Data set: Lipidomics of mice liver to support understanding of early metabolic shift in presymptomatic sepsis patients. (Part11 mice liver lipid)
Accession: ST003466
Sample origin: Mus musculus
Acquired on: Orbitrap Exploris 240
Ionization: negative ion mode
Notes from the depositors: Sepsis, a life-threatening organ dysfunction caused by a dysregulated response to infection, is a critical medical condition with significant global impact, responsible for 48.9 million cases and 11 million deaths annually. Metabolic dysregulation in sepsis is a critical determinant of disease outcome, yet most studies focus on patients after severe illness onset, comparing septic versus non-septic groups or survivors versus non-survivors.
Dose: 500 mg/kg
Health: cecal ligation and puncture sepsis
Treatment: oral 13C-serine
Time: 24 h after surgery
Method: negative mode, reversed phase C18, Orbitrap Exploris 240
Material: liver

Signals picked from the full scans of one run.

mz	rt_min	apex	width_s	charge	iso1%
840.454	8.20	9.9e4	11	1	62
859.434	8.20	9.4e4	9	-	-
1048.429	8.20	8.5e4	13	1	58
1043.415	8.20	8.4e4	12	-	-
886.535	8.20	8.2e4	12	-	-
912.538	8.20	8.0e4	7	-	-
905.432	8.20	6.8e4	5	-	-
996.413	8.20	6.4e4	10	1	65
856.434	8.20	6.3e4	9	1	83
970.416	8.20	6.0e4	11	1	72
918.471	8.21	1.9e5	9	1	46
964.550	8.21	1.6e5	11	-	-
880.539	8.21	9.7e4	9	1	58
1498.085	8.21	9.1e4	6	1	72
860.438	8.21	8.9e4	7	1	86
1110.400	8.21	8.9e4	10	-	-
719.523	8.21	7.2e4	7	-	-
990.556	8.21	6.2e4	10	-	-
667.141	8.22	2.7e5	7	-	-
980.440	8.22	2.4e5	11	-	-
846.472	8.22	2.0e5	9	-	-
306.937	8.22	1.7e5	32	-	-
791.542	8.22	1.3e5	11	1	38
521.082	8.22	1.2e5	9	1	42
1027.523	8.22	1.2e5	11	1	31
777.504	8.22	8.7e4	9	1	38
830.493	8.22	8.1e4	10	-	-
467.189	8.22	6.6e4	17	-	-
958.451	8.22	6.4e4	20	1	74
225.002	8.22	6.3e4	18	-	-
417.207	8.22	5.8e4	9	-	-
958.532	8.23	2.9e5	11	1	61
818.547	8.23	1.8e5	11	1	61
1042.412	8.23	1.3e5	12	-	-
504.135	8.23	1.3e5	35	-	-
866.456	8.23	1.2e5	12	-	-
944.466	8.23	9.6e4	11	-	-
845.564	8.23	8.9e4	12	1	51
595.101	8.23	6.3e4	4	-	-
291.200	8.23	6.2e4	18	-	-
934.442	8.23	6.1e4	8	-	-
318.937	8.23	5.9e4	13	-	-
669.140	8.24	1.4e5	6	1	40
543.224	8.24	8.2e4	44	-	-
1026.520	8.25	1.8e5	12	-	-
668.141	8.25	1.6e5	9	-	-
1094.508	8.25	9.4e4	10	-	-
257.955	8.25	8.2e4	21	-	-
965.553	8.25	7.6e4	12	-	-
1088.493	8.25	6.6e4	8	-	-
502.138	8.26	2.1e5	29	-	-
814.499	8.26	1.7e5	8	1	47
492.109	8.26	1.2e5	47	1	32
636.278	8.26	8.2e4	7	-	-
875.159	8.26	6.2e4	15	-	-
636.482	8.27	2.3e5	9	1	38
261.892	8.29	1.4e5	45	-	-
494.106	8.29	1.1e5	48	-	-
223.840	8.29	7.0e4	50	-	-
647.354	8.29	5.7e4	9	-	-
558.466	8.31	2.1e5	9	1	41
585.485	8.31	1.4e5	9	1	43
638.458	8.31	5.6e4	7	-	-
900.568	8.32	9.9e4	9	1	49
899.565	8.35	2.0e5	9	-	-
255.822	8.36	1.5e5	41	-	-
221.842	8.37	3.3e5	47	-	-
274.960	8.38	8.6e4	27	-	-
887.567	8.38	6.6e4	8	1	52
812.544	8.39	1.0e5	9	1	55
836.540	8.39	7.4e4	9	1	56
906.481	8.39	6.5e4	8	1	47
229.920	8.41	1.4e5	47	-	-
263.889	8.41	1.0e5	45	-	-
844.511	8.42	7.8e4	7	1	57
938.467	8.43	2.6e5	11	1	50
798.481	8.43	1.3e5	11	-	-
1074.443	8.43	7.3e4	10	-	-
874.501	8.43	5.8e4	7	-	-
1006.456	8.44	1.3e5	12	1	57
908.562	8.44	1.0e5	11	1	55
860.469	8.44	9.8e4	9	1	48
902.496	8.44	8.0e4	12	1	56
1136.413	8.44	6.1e4	12	1	60
876.498	8.45	2.5e5	9	1	49
1068.426	8.45	1.0e5	9	1	41
824.484	8.45	8.8e4	10	-	-
854.512	8.45	7.3e4	9	1	70
858.524	8.45	6.6e4	7	1	44
800.481	8.45	6.0e4	10	-	-
838.491	8.46	1.2e5	11	1	48
1000.439	8.46	9.3e4	11	1	50
944.485	8.46	8.7e4	9	1	63
825.497	8.46	7.5e4	9	-	-
892.470	8.46	5.9e4	10	1	65
246.965	8.47	5.7e4	46	-	-
761.510	8.48	7.7e4	24	-	-
288.936	8.49	2.3e5	47	-	-
866.591	8.56	7.4e4	14	-	-
638.834	8.58	8.6e4	30	-	-
316.887	8.58	5.6e4	41	-	-
378.918	8.61	1.5e5	44	-	-
502.859	8.61	1.3e5	42	-	-
248.900	8.61	1.2e5	44	-	-
498.847	8.61	5.6e4	35	-	-
570.846	8.62	1.2e5	42	-	-
812.581	8.63	2.1e5	11	1	52
232.915	8.65	6.4e4	40	-	-
446.906	8.65	6.1e4	39	-	-
832.510	8.66	1.5e5	14	-	-
894.481	8.66	9.2e4	13	1	56
900.496	8.66	6.1e4	11	1	60
297.869	8.67	6.1e4	37	-	-
242.898	8.67	6.1e4	28	-	-
207.837	8.69	2.8e5	43	-	-
215.868	8.69	2.5e5	47	-	-
209.834	8.69	1.0e5	37	-	-
303.939	8.69	7.5e4	31	-	-
219.892	8.69	6.7e4	29	-	-
748.528	8.69	6.4e4	10	1	52
352.854	8.69	6.1e4	5	-	-
313.968	8.69	6.0e4	59	-	-
221.889	8.69	5.7e4	43	-	-
833.514	8.70	7.6e4	13	1	51
962.467	8.70	6.7e4	13	-	-
878.591	8.71	2.9e5	10	1	52
310.931	8.71	1.9e5	42	-	-
752.523	8.71	1.1e5	10	1	49
766.533	8.72	2.7e5	17	-	-
372.901	8.72	1.9e5	45	1	7
218.817	8.73	7.2e4	30	-	-
709.552	8.74	8.3e4	10	-	-
228.846	8.74	6.4e4	38	-	-
767.538	8.76	1.1e5	15	-	-
508.876	8.78	1.4e5	41	-	-
294.885	8.79	1.1e5	43	-	-
321.904	8.79	8.5e4	43	-	-
884.563	8.80	1.8e5	10	1	61
913.582	8.80	9.9e4	9	-	-
576.863	8.80	9.0e4	39	-	-
806.546	8.80	6.9e4	10	1	42
205.840	8.81	3.3e5	40	-	-
217.866	8.81	1.8e5	49	-	-
200.859	8.81	1.4e5	3	-	-
352.854	8.81	7.1e4	5	-	-
946.531	8.81	7.1e4	10	1	61
220.814	8.81	6.5e4	39	-	-
838.596	8.82	2.3e5	12	1	58
226.966	8.82	8.2e4	45	-	-
870.481	8.82	6.5e4	13	1	44
257.819	8.83	1.4e5	43	-	-
914.585	8.83	5.7e4	9	-	-
434.872	8.84	1.1e5	43	-	-
887.565	8.85	1.7e5	9	1	54
440.889	8.86	2.4e5	41	1	12
920.457	8.90	8.1e4	5	1	42
852.470	8.92	1.2e5	9	1	61
300.003	8.92	6.7e4	21	-	-
790.499	8.93	1.9e5	9	1	45
858.487	8.93	5.9e4	9	-	-
239.949	8.94	2.0e5	7	-	-
231.871	8.94	6.2e4	5	-	-
205.988	8.94	6.1e4	12	-	-
227.894	8.94	5.8e4	4	-	-
842.591	8.95	1.6e5	9	1	69
366.910	8.95	5.8e4	11	-	-
896.586	8.96	1.9e5	13	-	-
1082.554	8.96	1.9e5	14	-	-
1086.127	8.96	1.8e5	8	1	80
922.577	8.96	1.0e5	12	-	-
1208.501	8.96	8.4e4	12	-	-
984.548	8.96	7.8e4	7	-	-
1023.525	8.96	5.9e4	13	-	-
208.977	8.97	1.5e5	18	-	-
1014.505	8.97	1.3e5	12	1	71
1212.512	8.97	1.2e5	12	-	-
203.082	8.97	1.2e5	9	-	-
939.552	8.97	9.6e4	12	-	-
1160.498	8.97	7.3e4	14	-	-
417.207	8.97	6.4e4	15	-	-
1144.526	8.99	3.1e5	14	1	74
998.525	8.99	2.6e5	11	1	68
203.087	8.99	1.9e5	12	-	-
1085.127	8.99	1.6e5	7	-	-
1040.568	8.99	1.5e5	12	1	91
788.580	8.99	1.1e5	9	1	61
1020.519	8.99	1.1e5	12	1	71
1061.561	8.99	1.1e5	11	-	-
467.190	8.99	8.7e4	17	-	-
1161.505	8.99	8.7e4	12	-	-
1001.525	8.99	8.0e4	11	-	-
1140.512	8.99	7.6e4	14	-	-
313.078	8.99	7.1e4	13	-	-
1095.516	8.99	6.8e4	11	-	-
344.135	8.99	5.6e4	7	-	-
1030.538	9.00	1.8e5	12	1	84
964.565	9.00	1.2e5	13	-	-
1027.527	9.00	1.1e5	11	1	83
1025.534	9.00	9.8e4	11	-	-
897.587	9.00	8.6e4	10	-	-
1222.466	9.00	5.7e4	12	1	86
1066.513	9.01	1.8e5	14	1	71
727.108	9.01	1.6e5	7	-	-
203.074	9.01	1.1e5	12	-	-
1026.163	9.01	1.1e5	9	1	87
1005.540	9.01	1.1e5	11	-	-
1082.490	9.01	9.5e4	14	1	67
1196.465	9.01	6.8e4	15	-	-
219.651	9.01	5.7e4	11	-	-
992.571	9.02	3.0e5	11	1	69
491.359	9.02	2.8e5	11	1	35
776.600	9.02	1.8e5	9	1	55
1060.560	9.02	1.3e5	11	-	-
201.071	9.02	1.3e5	10	-	-
535.289	9.02	7.0e4	48	-	-
1162.502	9.02	6.6e4	14	-	-
1098.526	9.02	6.5e4	15	-	-
1138.508	9.03	2.9e5	12	1	58
1083.564	9.03	2.9e5	10	1	45
1206.496	9.03	2.1e5	12	1	62
249.978	9.03	2.1e5	10	-	-
871.565	9.03	1.9e5	11	1	41
1026.527	9.03	1.8e5	9	-	-
1012.572	9.03	1.8e5	12	1	62
1137.505	9.03	1.6e5	8	-	-
1069.517	9.03	1.5e5	9	1	82
728.107	9.03	1.4e5	7	1	70
1092.509	9.03	1.3e5	11	1	78
1011.558	9.03	1.3e5	12	-	-
907.207	9.03	1.0e5	9	1	73
1199.477	9.03	9.5e4	9	1	70
522.195	9.03	8.8e4	10	-	-
878.446	9.03	8.8e4	10	-	-
952.529	9.03	8.0e4	13	-	-
891.568	9.03	5.8e4	10	-	-
878.681	9.04	1.8e5	11	-	-
1004.538	9.04	1.4e5	14	-	-
1024.523	9.04	1.2e5	8	-	-
1000.521	9.04	1.2e5	13	-	-
1065.523	9.04	9.6e4	11	-	-
878.735	9.04	8.5e4	9	-	-
495.244	9.04	7.8e4	16	-	-
1028.159	9.04	7.6e4	7	1	55
300.013	9.04	7.3e4	16	-	-
1072.527	9.04	6.7e4	12	-	-
965.571	9.04	5.8e4	9	-	-
963.561	9.05	3.1e5	12	-	-
1025.161	9.05	1.1e5	9	-	-
818.562	9.05	1.1e5	5	-	-
1108.552	9.05	1.1e5	11	1	57
1068.509	9.05	9.9e4	14	-	-
1146.531	9.05	9.2e4	13	-	-
1274.483	9.05	8.8e4	17	-	-
1006.537	9.05	8.5e4	13	-	-
1268.464	9.05	7.6e4	8	-	-
1122.529	9.05	6.8e4	11	1	88
1062.563	9.05	6.6e4	11	-	-
512.166	9.06	1.8e5	16	-	-
791.542	9.06	1.1e5	11	1	45
819.577	9.06	9.3e4	9	-	-
1213.517	9.06	8.1e4	12	-	-
1128.478	9.06	7.3e4	12	-	-
984.546	9.06	5.7e4	6	-	-
820.511	9.07	1.3e5	7	1	56
687.496	9.07	1.1e5	19	1	40
239.903	9.07	1.0e5	13	-	-
1134.500	9.07	9.8e4	12	1	77
449.312	9.07	6.4e4	13	-	-
728.523	9.07	6.2e4	5	-	-
1190.515	9.07	5.7e4	7	-	-
767.542	9.08	2.2e5	10	-	-
347.020	9.08	8.0e4	24	-	-
882.482	9.08	7.4e4	10	1	69
953.537	9.08	7.2e4	13	1	49
848.554	9.08	6.1e4	9	-	-
790.539	9.09	1.9e5	12	-	-
1275.485	9.11	6.7e4	16	-	-
834.526	9.11	6.3e4	7	-	-
228.960	9.12	2.5e5	59	-	-
908.517	9.12	1.9e5	11	1	56
972.596	9.12	8.4e4	12	1	66
543.224	9.12	7.3e4	14	-	-
768.534	9.13	1.4e5	9	1	43
914.534	9.13	1.1e5	9	1	46
750.535	9.13	8.5e4	13	-	-
297.003	9.13	5.6e4	24	-	-
838.559	9.14	1.0e5	7	-	-
830.524	9.14	7.5e4	11	1	51
976.505	9.15	1.2e5	11	1	48
494.106	9.17	8.6e4	16	-	-
576.863	9.17	8.4e4	16	-	-
836.520	9.18	6.1e4	9	-	-
816.516	9.18	6.1e4	16	-	-
502.859	9.19	1.0e5	20	-	-
504.135	9.21	9.1e4	17	-	-
440.889	9.23	2.2e5	17	-	-
508.876	9.23	1.2e5	17	-	-
226.966	9.23	7.0e4	20	-	-
446.906	9.23	6.9e4	14	-	-
737.512	9.23	6.8e4	26	-	-
378.918	9.24	1.3e5	19	-	-
294.885	9.24	9.9e4	22	-	-
321.904	9.24	7.3e4	17	-	-
638.834	9.24	7.3e4	13	-	-
310.931	9.25	1.7e5	18	-	-
257.819	9.25	1.3e5	13	-	-
246.965	9.25	5.9e4	18	-	-
372.901	9.26	1.6e5	19	-	-
229.920	9.26	1.3e5	16	-	-
492.109	9.26	8.9e4	16	-	-
255.822	9.27	1.2e5	14	-	-
232.915	9.27	6.0e4	22	-	-
207.837	9.28	2.3e5	14	-	-
205.840	9.28	2.1e5	15	-	-
215.868	9.28	2.0e5	18	-	-
217.865	9.28	1.7e5	15	-	-
263.889	9.28	9.7e4	15	-	-
231.918	9.28	9.6e4	15	-	-
212.911	9.28	7.0e4	16	-	-
221.889	9.28	6.9e4	10	-	-
221.842	9.29	3.0e5	16	-	-
261.892	9.29	1.5e5	16	-	-
570.847	9.29	1.1e5	18	-	-
209.834	9.29	8.0e4	13	-	-
303.939	9.29	6.6e4	11	-	-
502.138	9.30	1.4e5	18	-	-
254.957	9.32	1.7e5	34	-	-
203.978	9.33	7.0e4	48	-	-
774.543	9.34	7.2e4	9	1	46
790.539	9.35	2.4e5	9	1	57
211.949	9.35	1.0e5	63	-	-
698.512	9.36	1.3e5	10	-	-
318.023	9.36	6.7e4	20	-	-
271.007	9.37	2.1e5	47	-	-
460.104	9.37	8.2e4	18	-	-
946.503	9.38	9.2e4	17	1	80
878.509	9.38	7.5e4	13	-	-
1102.526	9.38	7.0e4	14	-	-
942.557	9.39	1.6e5	14	-	-
940.490	9.39	1.4e5	14	-	-
914.493	9.39	8.4e4	14	-	-
1087.490	9.39	8.1e4	14	-	-
998.510	9.39	7.4e4	16	-	-
1076.461	9.39	7.4e4	14	-	-
699.515	9.39	6.7e4	8	-	-
1150.459	9.39	6.1e4	14	-	-
822.569	9.40	1.8e5	15	-	-
864.534	9.40	1.8e5	13	-	-
1138.499	9.40	1.7e5	17	-	-
925.513	9.40	1.4e5	14	-	-
1019.503	9.40	1.4e5	16	-	-
740.523	9.40	9.8e4	7	1	59
987.546	9.40	9.6e4	16	1	64
932.521	9.40	8.5e4	14	-	-
1122.452	9.40	7.4e4	17	-	-
1164.496	9.40	6.9e4	11	-	-
362.934	9.40	5.8e4	14	-	-
888.537	9.41	3.2e5	13	-	-
936.539	9.41	2.9e5	14	1	36
919.558	9.41	1.8e5	12	-	-
992.494	9.41	1.8e5	17	1	56
930.520	9.41	1.7e5	15	-	-
1008.474	9.41	1.2e5	16	1	62
1066.497	9.41	9.8e4	16	-	-
507.294	9.41	7.1e4	21	-	-
1062.481	9.41	6.6e4	10	-	-
1064.491	9.42	2.8e5	14	-	-
966.550	9.42	1.6e5	13	1	59
1133.483	9.42	1.5e5	15	-	-
1034.537	9.42	1.1e5	12	1	54
991.509	9.42	1.0e5	11	-	-
1087.128	9.42	1.0e5	7	1	57
941.495	9.42	9.4e4	13	-	-
1086.130	9.42	8.4e4	8	-	-
1025.519	9.42	7.7e4	14	-	-
1049.515	9.42	7.7e4	11	1	54
1088.485	9.42	7.3e4	10	-	-
1116.501	9.42	7.0e4	14	1	79
201.147	9.42	6.3e4	13	-	-
1125.460	9.42	5.6e4	21	-	-
924.509	9.44	3.0e5	14	-	-
956.523	9.44	2.2e5	14	1	60
1020.501	9.44	8.6e4	16	-	-
950.508	9.44	7.6e4	15	-	-
1082.472	9.44	6.8e4	9	-	-
258.952	9.44	6.7e4	45	-	-
995.501	9.45	1.1e5	14	-	-
1139.500	9.45	1.0e5	15	1	46
954.506	9.45	9.0e4	13	1	45
1061.486	9.45	7.3e4	16	-	-
1154.469	9.45	6.8e4	18	-	-
1148.452	9.45	6.5e4	14	-	-
1096.508	9.45	6.2e4	18	-	-
823.571	9.45	5.8e4	16	-	-
918.555	9.46	3.2e5	12	-	-
889.545	9.46	2.8e5	12	1	43
1065.495	9.46	1.8e5	15	-	-
920.558	9.46	1.4e5	9	-	-
1063.489	9.46	1.4e5	11	-	-
951.519	9.46	1.1e5	12	-	-
